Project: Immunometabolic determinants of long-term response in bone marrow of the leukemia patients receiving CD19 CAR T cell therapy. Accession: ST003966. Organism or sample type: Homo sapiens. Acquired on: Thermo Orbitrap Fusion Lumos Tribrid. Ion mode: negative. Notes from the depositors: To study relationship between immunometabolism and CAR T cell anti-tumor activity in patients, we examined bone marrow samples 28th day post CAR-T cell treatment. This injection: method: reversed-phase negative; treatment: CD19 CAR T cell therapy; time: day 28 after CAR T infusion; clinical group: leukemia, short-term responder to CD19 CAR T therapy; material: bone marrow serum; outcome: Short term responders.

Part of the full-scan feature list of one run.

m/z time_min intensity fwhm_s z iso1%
203.002 6.61 3.8e5 3 - -
236.988 6.61 2.3e5 4 - -
274.986 6.61 2.2e5 4 - -
265.031 6.61 2.0e5 4 - -
404.041 6.61 1.8e5 3 - -
367.051 6.61 1.8e5 3 - -
424.044 6.62 1.1e6 2 1 14
373.046 6.62 8.0e5 2 1 13
378.038 6.62 5.4e5 3 - -
462.096 6.62 4.6e5 2 - -
346.027 6.62 4.6e5 3 - -
468.084 6.62 3.9e5 3 - -
500.979 6.62 3.7e5 3 - -
463.989 6.62 3.6e5 3 - -
558.100 6.62 3.1e5 3 - -
134.061 6.62 2.7e5 2 - -
440.114 6.62 2.5e5 2 - -
508.029 6.62 1.8e5 2 - -
523.060 6.63 8.8e5 2 1 23
527.692 6.64 5.4e5 2 2 50
1056.391 6.64 3.1e5 2 - -
279.990 6.65 3.3e5 3 - -
193.035 6.65 2.3e5 2 - -
379.128 6.66 7.1e5 3 1 18
463.220 6.66 4.6e5 2 - -
419.073 6.66 3.0e5 3 - -
162.983 6.66 2.9e5 87 - -
456.063 6.66 2.5e5 3 - -
131.071 6.67 1.1e6 4 1 6
827.322 6.67 3.3e5 2 1 40
197.808 6.68 3.0e5 14 - -
195.811 6.68 2.6e5 3 - -
595.753 6.69 9.7e5 2 2 61
688.786 6.69 2.0e5 2 2 78
1048.459 6.70 9.2e5 2 1 50
552.237 6.70 5.4e5 3 2 55
186.114 6.70 4.2e5 3 - -
713.280 6.70 2.6e5 2 - -
201.113 6.71 5.5e5 2 - -
280.993 6.71 3.6e5 3 - -
444.072 6.71 3.4e5 3 - -
151.040 6.71 3.0e5 3 - -
578.247 6.71 2.7e5 2 - -
107.050 6.71 1.7e5 2 - -
209.045 6.72 5.9e5 3 - -
942.348 6.72 4.6e5 3 1 58
282.991 6.72 3.4e5 3 - -
563.211 6.72 2.7e5 2 2 60
350.151 6.73 4.2e5 3 - -
664.258 6.74 9.1e5 3 2 64
679.723 6.74 2.6e5 3 2 78
378.084 6.74 2.6e5 2 - -
465.117 6.74 2.3e5 2 - -
862.395 6.75 1.2e6 3 1 42
345.156 6.75 3.3e5 2 - -
188.998 6.75 2.9e5 61 - -
528.090 6.78 1.9e5 2 - -
969.360 6.80 8.8e5 3 1 50
492.070 6.80 5.7e5 2 - -
538.075 6.80 4.2e5 2 - -
294.056 6.80 3.1e5 2 - -
484.176 6.80 3.0e5 3 - -
578.021 6.80 2.1e5 2 1 31
486.083 6.82 4.2e5 2 - -
392.183 6.82 2.9e5 3 - -
613.238 6.82 2.5e5 3 2 84
172.098 6.82 2.2e5 3 - -
740.290 6.83 6.6e5 2 1 36
205.840 6.83 2.8e5 29 - -
195.064 6.85 1.9e5 3 - -
558.100 6.86 2.3e5 3 - -
626.248 6.86 1.8e5 2 - -
510.144 6.88 3.6e5 2 - -
164.927 6.88 2.1e5 43 - -
781.350 6.88 2.1e5 2 - -
285.909 6.88 1.9e5 126 - -
728.769 6.89 1.2e6 2 2 67
121.044 6.90 3.8e5 216 - -
459.151 6.91 2.7e5 3 1 23
379.161 6.92 1.9e5 3 - -
313.120 6.93 3.7e5 3 - -
439.161 6.94 4.6e5 2 - -
212.002 6.95 5.3e5 3 1 8
255.135 6.95 2.1e5 3 - -
599.252 6.96 3.4e5 3 1 36
185.082 6.96 2.3e5 6 - -
538.139 6.97 4.5e5 3 - -
462.025 6.97 2.0e5 2 - -
679.780 6.98 2.2e5 3 - -
207.086 6.99 4.3e5 2 - -
206.082 6.99 3.7e5 3 - -
144.923 7.00 2.3e5 52 - -
134.895 7.00 2.3e5 37 - -
273.098 7.00 2.2e5 19 - -
269.151 7.00 1.9e5 3 - -
304.021 7.01 5.7e5 3 1 15
273.124 7.01 4.1e5 2 - -
268.040 7.01 2.3e5 2 - -
217.108 7.02 4.4e5 3 - -
624.194 7.02 2.1e5 3 - -
153.019 7.03 1.3e6 8 1 8
703.209 7.03 3.3e5 3 2 81
352.854 7.03 1.8e5 88 - -
687.710 7.04 1.1e6 2 2 90
692.218 7.04 8.9e5 2 2 79
683.236 7.04 8.3e5 2 2 57
211.098 7.04 7.3e5 2 - -
680.228 7.04 5.8e5 3 2 61
277.069 7.04 3.2e5 2 - -
698.701 7.04 2.4e5 2 2 80
691.219 7.04 2.1e5 2 2 102
129.936 7.05 1.8e5 39 - -
236.093 7.08 4.8e5 3 - -
195.066 7.08 4.7e5 3 - -
441.104 7.08 3.1e5 3 - -
245.093 7.08 2.3e5 2 - -
272.054 7.09 3.1e5 3 - -
145.931 7.10 8.1e5 418 - -
351.111 7.10 8.0e5 2 2 43
151.071 7.10 6.4e5 516 - -
178.296 7.10 5.2e5 4 - -
261.134 7.10 5.1e5 2 - -
127.076 7.10 4.5e5 5 - -
233.931 7.10 2.4e5 182 - -
718.754 7.10 1.3e6 3 2 80
715.746 7.10 1.1e6 2 2 82
727.737 7.10 8.6e5 3 2 64
734.219 7.10 6.6e5 2 2 113
130.993 7.10 5.7e5 54 - -
718.728 7.10 5.3e5 3 2 87
738.728 7.10 3.6e5 3 2 86
726.738 7.10 3.4e5 2 2 95
746.734 7.10 2.7e5 2 2 115
100.934 7.10 2.5e5 53 - -
750.219 7.10 2.0e5 2 - -
381.076 7.11 2.3e5 3 - -
197.082 7.12 2.1e5 3 - -
265.085 7.13 2.8e5 3 - -
317.114 7.14 1.3e6 2 1 16
414.992 7.14 1.2e6 2 1 15
270.069 7.14 9.8e5 3 - -
378.002 7.14 6.3e5 2 1 24
260.041 7.14 5.5e5 2 - -
425.146 7.14 3.5e5 2 - -
719.748 7.14 2.8e5 2 - -
404.963 7.14 2.7e5 2 - -
231.124 7.14 2.3e5 4 - -
344.052 7.14 2.2e5 2 - -
262.038 7.14 1.9e5 2 - -
607.131 7.15 2.4e5 3 - -
141.092 7.15 2.3e5 2 - -
524.140 7.17 1.1e6 3 - -
528.135 7.17 9.7e5 2 1 25
378.074 7.17 2.5e5 2 - -
208.973 7.18 1.1e6 4 - -
273.124 7.18 6.1e5 3 1 16
255.114 7.18 5.3e5 3 - -
487.182 7.19 6.7e5 3 - -
199.098 7.19 2.3e5 8 - -
226.995 7.21 7.6e5 52 - -
178.295 7.21 5.7e5 3 - -
194.989 7.21 4.4e5 41 - -
343.140 7.21 3.7e5 3 - -
178.299 7.21 2.5e5 4 - -
224.999 7.21 2.4e5 22 - -
239.015 7.21 2.0e5 15 - -
447.094 7.21 1.8e5 5 - -
1258.463 7.22 9.1e5 2 1 66
636.712 7.22 8.9e5 2 2 72
655.185 7.22 5.1e5 2 2 78
117.929 7.22 4.8e5 68 - -
647.703 7.22 4.6e5 3 2 91
173.082 7.22 4.6e5 3 - -
158.979 7.22 4.2e5 190 - -
162.999 7.22 3.4e5 46 - -
659.693 7.22 3.4e5 2 2 69
662.182 7.22 3.3e5 2 - -
682.696 7.22 3.1e5 40 - -
1280.443 7.22 2.2e5 2 - -
273.134 7.22 1.9e5 16 - -
209.927 7.22 1.8e5 155 - -
297.134 7.22 1.8e5 2 - -
543.281 7.23 1.0e6 2 1 29
384.047 7.23 6.6e5 3 - -
587.288 7.25 1.1e6 2 1 42
527.079 7.25 6.1e5 2 - -
585.272 7.25 2.5e5 4 1 35
405.177 7.25 2.4e5 4 - -
320.032 7.25 2.1e5 3 - -
589.233 7.25 1.8e5 6 - -
195.066 7.26 4.1e5 3 - -
347.997 7.26 3.2e5 4 - -
167.035 7.26 2.2e5 4 - -
522.144 7.27 8.4e5 2 - -
589.303 7.28 6.9e5 2 1 35
568.132 7.28 6.7e5 3 - -
144.046 7.28 4.1e5 3 - -
310.050 7.29 6.8e5 2 - -
209.080 7.29 5.0e5 3 - -
125.097 7.29 2.1e5 3 - -
230.997 7.30 9.1e5 3 1 8
273.124 7.31 7.1e5 3 - -
255.114 7.31 5.2e5 3 1 16
317.114 7.31 4.6e5 3 - -
477.104 7.31 3.2e5 2 - -
189.113 7.31 2.4e5 3 - -
1210.054 7.32 2.1e5 2 - -
345.156 7.32 1.1e6 3 1 17
554.116 7.32 4.2e5 3 - -
494.193 7.32 4.0e5 2 1 30
151.040 7.33 3.8e5 3 - -
450.056 7.36 7.4e5 3 - -
439.161 7.36 4.3e5 3 - -
269.151 7.36 4.2e5 3 - -
580.127 7.36 2.1e5 2 - -
699.113 7.37 8.0e5 2 1 32
187.007 7.37 7.6e5 3 - -
194.046 7.37 2.9e5 3 - -
572.996 7.37 2.1e5 2 - -
440.027 7.37 1.8e5 2 - -
178.297 7.38 2.9e5 4 - -
332.029 7.38 2.8e5 3 - -
539.250 7.38 1.9e5 2 - -
330.032 7.39 8.8e5 3 - -
679.088 7.39 7.4e5 2 - -
316.037 7.39 7.3e5 3 - -
352.014 7.39 7.1e5 3 - -
424.014 7.39 5.4e5 3 - -
408.049 7.39 5.1e5 2 - -
150.056 7.39 4.0e5 3 - -
439.986 7.39 3.8e5 3 - -
357.051 7.39 3.5e5 3 - -
384.025 7.39 3.4e5 4 - -
430.030 7.39 3.0e5 4 1 28
354.011 7.39 3.0e5 3 - -
441.986 7.39 3.0e5 3 - -
447.994 7.39 2.3e5 2 - -
433.973 7.39 2.1e5 3 - -
515.981 7.39 2.1e5 3 - -
552.971 7.39 2.0e5 3 - -
492.001 7.39 1.8e5 2 - -
469.976 7.39 1.8e5 3 - -
207.012 7.41 3.9e5 4 - -
331.130 7.42 6.9e5 3 - -
227.093 7.43 3.9e5 3 - -
168.989 7.44 4.2e5 28 - -
259.119 7.44 2.0e5 9 - -
352.057 7.45 1.1e6 3 1 16
255.114 7.45 2.6e5 3 - -
683.198 7.46 2.6e5 18 - -
369.155 7.47 1.0e6 2 1 22
151.076 7.48 3.6e5 3 - -
165.092 7.48 2.2e5 2 - -
283.119 7.48 1.9e5 4 - -
243.124 7.48 1.9e5 5 - -
445.208 7.48 1.8e5 3 - -
437.150 7.49 6.3e5 2 - -
138.020 7.49 4.0e5 14 - -
439.147 7.49 2.0e5 2 - -
214.145 7.50 4.3e5 2 - -
199.098 7.50 2.1e5 7 - -
543.281 7.51 2.3e5 2 - -
157.042 7.53 1.2e6 2 - -
411.203 7.53 2.0e5 3 - -
329.191 7.54 2.5e5 2 - -
137.024 7.55 6.2e5 4 - -
385.169 7.56 5.5e5 6 1 21
541.266 7.56 4.2e5 2 - -
629.119 7.58 2.5e5 5 - -
331.130 7.60 9.6e5 2 1 17
362.107 7.60 4.9e5 3 - -
512.140 7.61 5.5e5 3 - -
525.271 7.62 4.7e5 2 - -
313.120 7.62 1.9e5 3 - -
257.139 7.63 3.5e5 11 - -
188.998 7.63 3.1e5 37 - -
219.845 7.63 2.5e5 11 - -
129.936 7.63 2.0e5 11 - -
160.842 7.63 1.9e5 10 - -
206.989 7.65 5.1e5 13 - -
142.993 7.65 2.7e5 31 - -
400.079 7.66 1.3e6 3 - -
344.096 7.66 6.7e5 3 - -
402.077 7.66 4.1e5 2 - -
229.874 7.66 1.9e5 18 - -
494.193 7.67 3.3e5 2 - -
202.042 7.67 2.6e5 2 - -
196.984 7.67 2.3e5 21 - -
364.103 7.67 2.2e5 2 - -
387.185 7.67 2.0e5 4 - -
171.103 7.67 1.9e5 6 - -
540.135 7.68 4.0e5 3 - -
193.009 7.68 2.0e5 19 - -
223.095 7.70 2.4e5 4 - -
556.130 7.71 9.7e5 3 1 24
528.135 7.71 9.3e5 3 - -
539.250 7.71 7.5e5 2 - -
211.000 7.73 5.4e5 18 - -
464.302 7.74 4.0e5 2 - -
481.244 7.75 4.8e5 3 - -
213.113 7.75 3.8e5 3 - -
159.103 7.75 3.3e5 3 - -
350.013 7.76 3.8e5 3 - -
304.007 7.76 2.1e5 3 - -
334.087 7.77 7.2e5 3 - -
396.095 7.77 2.2e5 2 - -
308.071 7.78 2.9e5 3 - -
331.192 7.79 1.3e6 2 - -
397.179 7.79 6.3e5 2 - -
624.339 7.79 5.2e5 2 1 36
445.190 7.80 1.9e5 3 - -
629.355 7.80 4.6e5 2 - -
405.192 7.80 4.4e5 2 - -
329.176 7.80 3.8e5 2 - -
223.020 7.80 3.3e5 41 - -
203.111 7.80 1.9e5 35 - -
241.011 7.81 8.3e5 41 - -
432.015 7.82 4.9e5 3 - -
456.022 7.83 3.3e5 3 - -
466.050 7.84 1.2e6 3 1 20
605.239 7.84 7.7e5 2 1 28
228.160 7.86 8.5e5 2 - -
389.091 7.88 4.5e5 3 - -
624.339 7.88 2.9e5 3 - -
255.114 7.89 3.7e5 2 - -
478.002 7.90 9.2e5 3 - -
253.135 7.90 8.9e5 2 - -
325.129 7.90 3.8e5 3 - -
605.299 7.91 2.7e5 2 - -
448.010 7.92 4.8e5 3 - -
488.193 7.92 2.7e5 2 - -
261.153 7.92 2.5e5 40 - -
247.137 7.92 1.9e5 34 - -
199.007 7.93 5.3e5 3 - -
225.113 7.93 3.2e5 3 - -
271.155 7.93 2.1e5 3 - -
259.155 7.94 2.2e5 10 - -
476.183 7.95 5.7e5 3 - -
369.155 7.95 4.7e5 3 - -
259.028 7.95 4.4e5 4 - -
164.997 7.95 3.4e5 77 - -
437.150 7.96 4.6e5 2 - -
200.998 7.96 2.5e5 95 - -
313.032 7.96 1.9e5 72 - -
211.098 7.97 5.9e5 4 - -
237.036 7.97 1.9e5 31 - -
221.004 7.98 3.1e5 37 - -
525.270 7.99 5.9e5 3 - -
462.286 7.99 3.5e5 2 - -
231.006 8.00 4.7e5 9 - -
228.991 8.01 1.3e6 9 1 7
253.135 8.01 8.2e5 2 - -
176.998 8.01 5.2e5 17 - -
208.984 8.01 5.0e5 10 - -
583.312 8.01 4.9e5 3 1 36
411.239 8.01 3.3e5 2 - -
242.944 8.01 2.3e5 85 - -
229.874 8.01 1.9e5 9 - -
313.120 8.02 5.8e5 2 - -
216.993 8.02 1.9e5 32 - -
387.185 8.03 3.5e5 4 - -
167.108 8.03 1.8e5 6 - -
215.129 8.05 1.3e6 3 - -
515.286 8.07 2.9e5 3 - -
500.136 8.08 2.9e5 3 - -
183.103 8.08 2.1e5 10 - -
775.680 8.09 7.6e5 2 - -
525.271 8.09 5.9e5 2 1 29
583.313 8.10 1.9e5 2 - -
464.302 8.11 4.2e5 2 - -
223.098 8.11 2.6e5 3 - -
255.114 8.12 5.6e5 3 - -
547.182 8.13 7.5e5 3 - -
313.120 8.13 6.4e5 3 - -
417.213 8.13 2.2e5 7 - -
159.103 8.14 2.3e5 5 - -
217.126 8.15 1.9e5 43 - -
227.129 8.15 4.6e5 5 - -
565.302 8.16 5.0e5 4 1 38
250.995 8.17 6.1e5 61 - -
610.360 8.17 5.9e5 4 1 42
273.171 8.17 2.2e5 4 - -
132.991 8.18 1.8e5 78 - -
288.620 8.21 8.5e5 80 - -
225.150 8.21 7.7e5 2 - -
331.176 8.21 4.9e5 3 - -
345.038 8.21 2.1e5 58 - -
383.153 8.22 7.9e5 3 1 25
453.086 8.23 1.2e6 2 - -
498.083 8.23 1.2e6 2 - -
411.120 8.23 8.0e5 2 - -
489.136 8.23 6.8e5 2 - -
483.119 8.23 5.9e5 2 - -
222.114 8.23 5.4e5 2 - -
461.094 8.23 4.1e5 2 - -
224.563 8.23 3.6e5 30 - -
493.078 8.23 3.4e5 2 - -
624.340 8.24 9.8e5 4 1 32
289.010 8.24 6.2e5 103 - -
209.004 8.24 5.3e5 52 - -
